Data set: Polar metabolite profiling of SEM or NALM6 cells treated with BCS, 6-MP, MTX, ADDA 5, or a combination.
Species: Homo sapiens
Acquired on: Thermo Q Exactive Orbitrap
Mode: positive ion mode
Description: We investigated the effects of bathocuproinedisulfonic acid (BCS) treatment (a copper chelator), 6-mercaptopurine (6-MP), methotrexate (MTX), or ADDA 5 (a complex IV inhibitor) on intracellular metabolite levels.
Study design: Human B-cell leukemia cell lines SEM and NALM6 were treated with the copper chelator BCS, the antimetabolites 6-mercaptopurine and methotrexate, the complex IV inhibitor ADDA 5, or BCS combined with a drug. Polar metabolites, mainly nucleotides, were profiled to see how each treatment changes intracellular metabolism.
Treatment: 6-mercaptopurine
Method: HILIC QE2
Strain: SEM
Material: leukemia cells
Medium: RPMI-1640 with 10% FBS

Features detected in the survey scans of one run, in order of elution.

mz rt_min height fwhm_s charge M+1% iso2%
256.263 10.19 1.4e5 10 - - -
163.112 10.19 1.4e5 19 - - -
245.113 10.21 9.1e5 15 - - -
259.092 10.21 5.1e5 19 - - -
273.119 10.21 2.8e5 16 - - -
170.096 10.21 2.2e5 259 - - -
130.159 10.21 1.9e5 45 - - -
319.066 10.21 1.4e5 22 - - -
773.151 10.23 8.4e5 10 1 33 -
302.087 10.23 6.6e5 13 - - -
74.023 10.23 5.4e5 15 - - -
429.059 10.23 5.2e5 19 - - -
405.009 10.23 5.1e5 12 - - -
360.092 10.23 2.0e5 59 - - -
245.065 10.23 1.9e5 56 - - -
172.141 10.23 1.8e5 50 - - -
965.098 10.23 1.8e5 7 - - -
422.036 10.23 1.7e5 12 - - -
760.582 10.23 1.6e5 37 - - -
788.614 10.23 1.5e5 15 - - -
327.007 10.23 1.5e5 29 - - -
630.070 10.26 9.6e5 13 1 26 -
72.044 10.26 8.1e5 6 - - -
305.097 10.26 6.5e5 25 - - -
295.113 10.26 5.5e5 28 - - -
213.087 10.26 3.6e5 41 - - -
385.069 10.26 3.1e5 16 - - -
212.055 10.26 2.6e5 41 - - -
183.076 10.26 2.5e5 16 - - -
292.102 10.26 2.1e5 35 - - -
148.054 10.26 2.0e5 26 - - -
384.093 10.26 1.9e5 15 - - -
487.140 10.26 1.9e5 18 - - -
167.068 10.28 1.0e6 18 - - -
615.153 10.28 3.0e5 12 - - -
175.071 10.28 3.0e5 29 - - -
347.108 10.28 2.7e5 20 - - -
426.991 10.28 2.3e5 16 - - -
226.034 10.28 2.1e5 22 - - -
285.094 10.28 1.9e5 112 - - -
163.133 10.28 1.6e5 31 - - -
338.061 10.28 1.5e5 7 - - -
239.149 10.28 1.5e5 25 - - -
206.102 10.28 1.2e5 15 - - -
545.049 10.31 4.7e5 15 - - -
341.098 10.31 3.6e5 20 - - -
324.059 10.31 3.6e5 12 - - -
652.052 10.31 3.6e5 16 - - -
166.085 10.31 3.1e5 13 - - -
103.039 10.31 2.6e5 25 - - -
625.114 10.31 2.3e5 12 - - -
240.050 10.31 2.0e5 40 - - -
143.045 10.31 2.0e5 37 - - -
396.113 10.31 1.6e5 50 - - -
437.140 10.31 1.5e5 9 - - -
194.118 10.31 1.3e5 31 - - -
178.159 10.31 1.3e5 34 - - -
415.080 10.33 9.8e5 34 1 26 -
276.118 10.33 8.6e5 18 - - -
449.104 10.33 4.6e5 31 - - -
166.059 10.33 4.3e5 12 - - -
287.087 10.33 3.3e5 28 - - -
244.191 10.33 3.0e5 487 - - -
406.097 10.33 2.5e5 28 - - -
166.128 10.33 2.2e5 16 - - -
350.108 10.33 1.8e5 18 - - -
374.119 10.33 1.6e5 15 - - -
430.063 10.33 1.2e5 9 - - -
411.124 10.33 1.0e5 19 - - -
239.066 10.36 9.5e5 22 - - -
356.129 10.36 6.2e5 13 - - -
259.056 10.36 4.7e5 15 - - -
215.055 10.36 2.5e5 23 - - -
335.108 10.36 2.3e5 38 - - -
144.029 10.36 2.3e5 26 - - -
228.050 10.36 2.0e5 80 - - -
181.061 10.36 2.0e5 44 - - -
211.045 10.36 2.0e5 7 - - -
380.118 10.36 1.6e5 26 - - -
413.082 10.36 1.5e5 18 - - -
275.076 10.36 1.4e5 18 - - -
303.082 10.38 9.4e5 35 - - -
301.066 10.38 6.6e5 13 - - -
248.076 10.38 6.2e5 31 - - -
431.093 10.38 6.1e5 19 - - -
234.061 10.38 4.2e5 25 - - -
274.055 10.38 3.8e5 18 - - -
323.108 10.38 3.4e5 16 - - -
463.119 10.38 3.2e5 23 - - -
317.097 10.38 1.9e5 6 - - -
343.076 10.38 1.7e5 32 - - -
184.108 10.38 1.7e5 16 - - -
362.082 10.38 1.6e5 13 - - -
74.060 10.38 1.3e5 183 - - -
351.103 10.40 8.6e5 25 1 16 -
365.069 10.40 7.0e5 16 - - -
215.066 10.40 5.6e5 20 - - -
228.071 10.40 4.8e5 13 - - -
428.083 10.40 4.5e5 15 - - -
254.087 10.40 4.4e5 15 - - -
